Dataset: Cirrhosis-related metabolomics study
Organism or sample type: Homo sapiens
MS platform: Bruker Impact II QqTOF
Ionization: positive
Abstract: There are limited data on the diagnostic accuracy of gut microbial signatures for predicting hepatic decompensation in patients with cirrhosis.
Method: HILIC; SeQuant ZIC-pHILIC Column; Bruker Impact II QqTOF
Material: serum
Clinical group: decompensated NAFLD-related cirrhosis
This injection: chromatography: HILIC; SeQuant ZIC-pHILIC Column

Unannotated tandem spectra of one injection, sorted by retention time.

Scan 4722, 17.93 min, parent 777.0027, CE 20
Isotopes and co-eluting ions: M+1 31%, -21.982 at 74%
| m/z | rel. int. |
|---|---|
| 777.0033 | 32 |
| 612.9959 | 80 |
| 597.0180 | 21 |
| 530.9887 | 61 |
| 515.0175 | 50 |
| 448.9889 | 100 |
| 433.0132 | 68 |
| 284.9789 | 77 |
| 269.0045 | 53 |

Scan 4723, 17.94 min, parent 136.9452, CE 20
| m/z | rel. int. |
|---|---|
| 81.0344 | 100 |

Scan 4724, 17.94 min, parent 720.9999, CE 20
| m/z | rel. int. |
|---|---|
| 679.0258 | 14 |
| 597.0193 | 22 |
| 530.9893 | 9 |
| 516.0199 | 11 |
| 515.0156 | 77 |
| 501.0038 | 8 |
| 448.9835 | 8 |
| 434.0182 | 8 |
| 433.0120 | 83 |
| 351.0074 | 17 |
| 284.9782 | 20 |
| 270.0078 | 8 |
| 269.0047 | 100 |
| 186.9998 | 16 |
| 104.9960 | 9 |

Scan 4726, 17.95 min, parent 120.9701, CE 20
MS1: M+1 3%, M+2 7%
| m/z | rel. int. |
|---|---|
| 81.0345 | 100 |

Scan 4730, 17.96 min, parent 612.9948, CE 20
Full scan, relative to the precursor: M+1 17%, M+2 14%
| m/z | rel. int. |
|---|---|
| 612.9976 | 7 |
| 532.9822 | 5 |
| 531.9919 | 4 |
| 530.9897 | 35 |
| 515.0188 | 8 |
| 450.9860 | 7 |
| 449.9894 | 7 |
| 448.9863 | 59 |
| 433.0097 | 10 |
| 366.9818 | 8 |
| 286.9770 | 6 |
| 285.9826 | 7 |
| 284.9778 | 100 |
| 269.0045 | 34 |
| 202.9740 | 25 |
| 186.9999 | 8 |
| 120.9700 | 17 |

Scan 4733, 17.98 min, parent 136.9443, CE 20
| m/z | rel. int. |
|---|---|
| 81.0344 | 100 |

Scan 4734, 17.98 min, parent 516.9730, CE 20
| m/z | rel. int. |
|---|---|
| 515.0162 | 7 |
| 434.0149 | 5 |
| 433.0120 | 38 |
| 351.0087 | 12 |
| 284.9792 | 3 |
| 270.0086 | 6 |
| 269.0044 | 100 |
| 188.0051 | 3 |
| 187.0007 | 67 |
| 120.9704 | 2 |
| 104.9961 | 46 |

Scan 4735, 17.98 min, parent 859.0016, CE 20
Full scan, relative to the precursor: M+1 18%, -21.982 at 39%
| m/z | rel. int. |
|---|---|
| 859.0036 | 51 |
| 694.9938 | 35 |
| 612.9936 | 20 |
| 531.9951 | 19 |
| 530.9924 | 100 |
| 515.0181 | 49 |
| 448.9850 | 50 |
| 433.0141 | 34 |
| 366.9842 | 21 |
| 284.9795 | 26 |
| 269.0031 | 21 |

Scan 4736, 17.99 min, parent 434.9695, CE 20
| m/z | rel. int. |
|---|---|
| 270.0082 | 5 |
| 269.0042 | 58 |
| 188.0038 | 4 |
| 187.0006 | 58 |
| 120.9705 | 2 |
| 105.9998 | 3 |
| 104.9962 | 100 |

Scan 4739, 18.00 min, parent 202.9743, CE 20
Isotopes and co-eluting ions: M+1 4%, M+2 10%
| m/z | rel. int. |
|---|---|
| 120.9704 | 100 |
| 104.9961 | 70 |

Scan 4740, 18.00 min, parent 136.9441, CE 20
| m/z | rel. int. |
|---|---|
| 81.0344 | 100 |

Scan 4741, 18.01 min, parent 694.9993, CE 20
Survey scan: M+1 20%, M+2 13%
| m/z | rel. int. |
|---|---|
| 694.9985 | 22 |
| 612.9940 | 11 |
| 532.9898 | 7 |
| 531.9927 | 11 |
| 530.9897 | 78 |
| 515.0166 | 20 |
| 449.9893 | 6 |
| 448.9865 | 56 |
| 433.0123 | 23 |
| 366.9819 | 25 |
| 351.0084 | 8 |
| 300.9539 | 8 |
| 286.9763 | 8 |
| 284.9782 | 100 |
| 269.0049 | 32 |
| 202.9739 | 9 |

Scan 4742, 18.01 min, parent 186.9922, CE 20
| m/z | rel. int. |
|---|---|
| 105.9996 | 3 |
| 104.9961 | 100 |

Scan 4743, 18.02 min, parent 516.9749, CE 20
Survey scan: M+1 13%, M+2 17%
| m/z | rel. int. |
|---|---|
| 515.0164 | 7 |
| 434.0168 | 5 |
| 433.0128 | 42 |
| 351.0077 | 11 |
| 284.9786 | 4 |
| 270.0080 | 7 |
| 269.0041 | 100 |
| 202.9748 | 4 |
| 188.0035 | 3 |
| 187.0003 | 66 |
| 120.9707 | 5 |
| 104.9959 | 48 |

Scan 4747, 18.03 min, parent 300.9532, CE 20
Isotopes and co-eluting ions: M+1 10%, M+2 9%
| m/z | rel. int. |
|---|---|
| 138.9432 | 15 |
| 136.9447 | 100 |

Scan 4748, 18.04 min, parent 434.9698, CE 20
| m/z | rel. int. |
|---|---|
| 284.9781 | 3 |
| 270.9626 | 3 |
| 270.0077 | 6 |
| 269.0045 | 58 |
| 202.9751 | 2 |
| 188.0043 | 3 |
| 187.0006 | 54 |
| 120.9705 | 5 |
| 105.9996 | 3 |
| 104.9961 | 100 |

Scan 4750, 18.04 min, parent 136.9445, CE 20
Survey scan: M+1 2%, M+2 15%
| m/z | rel. int. |
|---|---|
| 81.0351 | 100 |

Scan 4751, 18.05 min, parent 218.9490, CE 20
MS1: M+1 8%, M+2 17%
| m/z | rel. int. |
|---|---|
| 136.9451 | 100 |
| 104.9960 | 25 |

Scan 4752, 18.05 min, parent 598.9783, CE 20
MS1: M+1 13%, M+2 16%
| m/z | rel. int. |
|---|---|
| 597.0239 | 5 |
| 516.9786 | 3 |
| 516.0192 | 5 |
| 515.0167 | 30 |
| 448.9868 | 5 |
| 434.9697 | 4 |
| 434.0134 | 6 |
| 433.0127 | 53 |
| 351.0086 | 7 |
| 284.9795 | 11 |
| 270.9614 | 4 |
| 270.0074 | 8 |
| 269.0047 | 100 |
| 254.9889 | 3 |
| 202.9746 | 5 |
| 187.0007 | 29 |
| 120.9702 | 4 |
| 104.9960 | 13 |

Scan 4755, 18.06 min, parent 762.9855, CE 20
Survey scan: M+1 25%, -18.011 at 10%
| m/z | rel. int. |
|---|---|
| 762.9845 | 9 |
| 761.0294 | 21 |
| 679.0247 | 22 |
| 612.9966 | 9 |
| 598.9767 | 14 |
| 598.0291 | 9 |
| 597.0197 | 53 |
| 530.9916 | 9 |
| 516.9755 | 14 |
| 516.0147 | 11 |
| 515.0157 | 71 |
| 448.9852 | 23 |
| 434.9692 | 13 |
| 434.0161 | 16 |
| 433.0125 | 100 |
| 351.0074 | 17 |
| 284.9792 | 25 |
| 270.0065 | 9 |
| 269.0038 | 75 |
| 186.9997 | 9 |

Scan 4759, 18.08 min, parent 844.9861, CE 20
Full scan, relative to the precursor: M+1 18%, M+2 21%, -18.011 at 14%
| m/z | rel. int. |
|---|---|
| 844.9850 | 19 |
| 843.0312 | 38 |
| 680.9874 | 17 |
| 679.0259 | 52 |
| 612.9937 | 12 |
| 597.0170 | 14 |
| 530.9879 | 34 |
| 516.9728 | 23 |
| 516.0153 | 17 |
| 515.0164 | 100 |
| 448.9847 | 32 |
| 434.9710 | 13 |
| 433.0134 | 55 |
| 366.9822 | 17 |
| 351.0081 | 13 |
| 284.9763 | 14 |
| 269.0029 | 29 |

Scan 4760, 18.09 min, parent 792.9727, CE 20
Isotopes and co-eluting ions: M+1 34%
| m/z | rel. int. |
|---|---|
| 628.9768 | 60 |
| 546.9664 | 71 |
| 530.9864 | 64 |
| 515.0109 | 30 |
| 464.9587 | 69 |
| 448.9886 | 100 |
| 433.0114 | 43 |
| 382.9575 | 31 |
| 300.9525 | 66 |
| 284.9791 | 94 |
| 269.0046 | 36 |

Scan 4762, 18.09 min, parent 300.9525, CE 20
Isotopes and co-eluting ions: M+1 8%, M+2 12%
| m/z | rel. int. |
|---|---|
| 218.9506 | 3 |
| 138.9427 | 12 |
| 136.9449 | 100 |
| 120.9708 | 5 |

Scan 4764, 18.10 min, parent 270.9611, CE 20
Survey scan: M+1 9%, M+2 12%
| m/z | rel. int. |
|---|---|
| 187.0003 | 10 |
| 105.9993 | 2 |
| 104.9960 | 100 |

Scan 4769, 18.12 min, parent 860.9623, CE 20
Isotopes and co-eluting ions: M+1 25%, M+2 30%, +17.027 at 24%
| m/z | rel. int. |
|---|---|
| 860.9643 | 24 |
| 859.0013 | 50 |
| 694.9980 | 51 |
| 612.9929 | 27 |
| 546.9684 | 36 |
| 532.9503 | 29 |
| 531.9879 | 25 |
| 530.9909 | 100 |
| 515.0168 | 29 |
| 464.9570 | 37 |
| 448.9861 | 62 |
| 433.0142 | 36 |
| 366.9830 | 27 |
| 300.9524 | 28 |
| 284.9799 | 29 |

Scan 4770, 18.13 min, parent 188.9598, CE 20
| m/z | rel. int. |
|---|---|
| 105.9993 | 3 |
| 104.9960 | 100 |

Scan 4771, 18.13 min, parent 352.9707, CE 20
| m/z | rel. int. |
|---|---|
| 269.0045 | 20 |
| 202.9744 | 3 |
| 187.0010 | 34 |
| 120.9707 | 5 |
| 106.0001 | 3 |
| 104.9960 | 100 |

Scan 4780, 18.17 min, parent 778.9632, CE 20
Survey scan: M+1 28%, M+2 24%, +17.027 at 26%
| m/z | rel. int. |
|---|---|
| 777.0027 | 27 |
| 614.9577 | 22 |
| 612.9910 | 60 |
| 532.9489 | 25 |
| 530.9899 | 67 |
| 515.0187 | 22 |
| 464.9618 | 30 |
| 450.9440 | 18 |
| 448.9874 | 83 |
| 433.0103 | 26 |
| 366.9816 | 33 |
| 300.9515 | 36 |
| 286.9352 | 21 |
| 284.9772 | 100 |
| 269.0036 | 25 |

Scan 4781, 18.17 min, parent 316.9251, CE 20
| m/z | rel. int. |
|---|---|
| 136.9447 | 100 |

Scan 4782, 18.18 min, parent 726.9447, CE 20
| m/z | rel. int. |
|---|---|
| 562.9387 | 65 |
| 546.9585 | 58 |
| 464.9613 | 50 |
| 448.9865 | 39 |
| 382.9540 | 37 |
| 300.9514 | 100 |
| 284.9786 | 85 |

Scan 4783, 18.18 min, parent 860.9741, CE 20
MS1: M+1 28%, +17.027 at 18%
| m/z | rel. int. |
|---|---|
| 859.0128 | 39 |
| 694.9951 | 31 |
| 546.9641 | 42 |
| 530.9911 | 100 |
| 448.9845 | 70 |

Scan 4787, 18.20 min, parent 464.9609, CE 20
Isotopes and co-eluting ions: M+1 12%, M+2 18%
| m/z | rel. int. |
|---|---|
| 382.9535 | 4 |
| 302.9498 | 5 |
| 300.9531 | 43 |
| 284.9781 | 20 |
| 269.0050 | 4 |
| 218.9490 | 23 |
| 202.9741 | 13 |
| 138.9424 | 15 |
| 136.9447 | 100 |
| 120.9708 | 19 |
| 104.9955 | 6 |

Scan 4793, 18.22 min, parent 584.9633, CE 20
| m/z | rel. int. |
|---|---|
| 500.9951 | 30 |
| 434.9732 | 20 |
| 433.0127 | 27 |
| 418.9967 | 33 |
| 284.9756 | 32 |
| 270.9641 | 21 |
| 269.0044 | 100 |
| 254.9888 | 43 |
| 186.9987 | 31 |
| 136.9450 | 20 |
| 104.9956 | 24 |

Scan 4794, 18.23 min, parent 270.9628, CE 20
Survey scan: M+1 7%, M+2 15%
| m/z | rel. int. |
|---|---|
| 187.0002 | 10 |
| 120.9705 | 2 |
| 105.9991 | 3 |
| 104.9960 | 100 |

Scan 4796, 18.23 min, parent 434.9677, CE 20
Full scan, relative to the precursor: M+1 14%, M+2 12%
| m/z | rel. int. |
|---|---|
| 284.9768 | 15 |
| 270.9613 | 14 |
| 270.0078 | 8 |
| 269.0047 | 67 |
| 254.9884 | 4 |
| 202.9743 | 12 |
| 188.9575 | 4 |
| 187.0005 | 60 |
| 136.9444 | 7 |
| 120.9704 | 27 |
| 106.9542 | 7 |
| 104.9960 | 100 |

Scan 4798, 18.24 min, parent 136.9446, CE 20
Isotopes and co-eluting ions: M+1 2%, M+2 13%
| m/z | rel. int. |
|---|---|
| 81.0335 | 100 |

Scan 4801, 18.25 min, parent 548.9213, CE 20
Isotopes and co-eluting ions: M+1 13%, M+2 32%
| m/z | rel. int. |
|---|---|
| 546.9618 | 9 |
| 466.9633 | 9 |
| 464.9583 | 36 |
| 450.9417 | 11 |
| 448.9875 | 23 |
| 382.9561 | 29 |
| 366.9792 | 9 |
| 302.9512 | 13 |
| 300.9523 | 73 |
| 286.9386 | 12 |
| 285.9803 | 9 |
| 284.9791 | 65 |
| 269.0029 | 10 |
| 218.9491 | 42 |
| 202.9747 | 31 |
| 138.9426 | 14 |
| 136.9444 | 100 |
| 120.9707 | 31 |

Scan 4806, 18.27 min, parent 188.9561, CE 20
| m/z | rel. int. |
|---|---|
| 104.9961 | 100 |

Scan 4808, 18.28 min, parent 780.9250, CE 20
| m/z | rel. int. |
|---|---|
| 614.9526 | 100 |
| 464.9600 | 77 |
| 450.9446 | 89 |
| 300.9524 | 83 |

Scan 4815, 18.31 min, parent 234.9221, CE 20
| m/z | rel. int. |
|---|---|
| 136.9449 | 100 |
